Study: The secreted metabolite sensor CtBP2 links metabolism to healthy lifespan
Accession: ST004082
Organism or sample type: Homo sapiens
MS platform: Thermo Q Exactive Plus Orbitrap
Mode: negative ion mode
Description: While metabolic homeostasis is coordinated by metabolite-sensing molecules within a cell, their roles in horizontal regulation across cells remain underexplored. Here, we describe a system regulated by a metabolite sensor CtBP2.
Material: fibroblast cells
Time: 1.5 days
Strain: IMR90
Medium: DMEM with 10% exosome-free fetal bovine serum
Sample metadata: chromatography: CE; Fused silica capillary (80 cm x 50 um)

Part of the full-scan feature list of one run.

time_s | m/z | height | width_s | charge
202 | 608.823 | 5.8e3 | 7 | 1
205 | 94.981 | 3.9e4 | 9 | -
205 | 176.936 | 2.6e4 | 11 | -
206 | 94.981 | 3.5e4 | 4 | -
206 | 76.970 | 1.5e4 | 9 | -
206 | 216.928 | 1.9e4 | 28 | -
206 | 330.879 | 7.3e3 | 29 | -
209 | 314.905 | 1.1e4 | 29 | -
211 | 176.936 | 2.8e4 | 9 | -
211 | 98.974 | 5.5e3 | 5 | -
212 | 76.970 | 1.5e4 | 4 | -
213 | 141.017 | 2.8e4 | 8 | -
213 | 254.913 | 8.2e3 | 22 | -
214 | 75.562 | 1.7e4 | 4 | -
214 | 510.859 | 8.7e3 | 21 | -
214 | 432.856 | 7.0e3 | 16 | -
216 | 255.233 | 1.7e4 | 77 | -
218 | 94.981 | 3.8e4 | 6 | -
218 | 292.923 | 1.1e5 | 23 | -
218 | 108.996 | 3.9e4 | 22 | -
218 | 176.936 | 2.9e4 | 5 | -
218 | 488.877 | 2.1e4 | 14 | -
218 | 352.890 | 4.9e3 | 21 | -
219 | 174.947 | 3.3e4 | 16 | -
219 | 98.974 | 6.1e3 | 9 | -
220 | 610.800 | 1.5e4 | 9 | -
220 | 512.822 | 1.4e4 | 14 | 1
220 | 158.925 | 8.0e3 | 29 | -
220 | 526.833 | 4.9e3 | 23 | -
220 | 236.903 | 1.3e4 | 22 | -
220 | 73.029 | 1.0e4 | 7 | -
220 | 414.845 | 4.7e3 | 18 | -
221 | 94.981 | 3.9e4 | 8 | -
221 | 75.562 | 1.8e4 | 6 | -
221 | 76.970 | 1.6e4 | 3 | -
221 | 334.879 | 1.2e4 | 21 | -
221 | 586.854 | 9.5e3 | 14 | -
221 | 390.900 | 4.8e4 | 21 | -
221 | 412.882 | 1.2e4 | 22 | -
221 | 608.836 | 6.0e3 | 14 | -
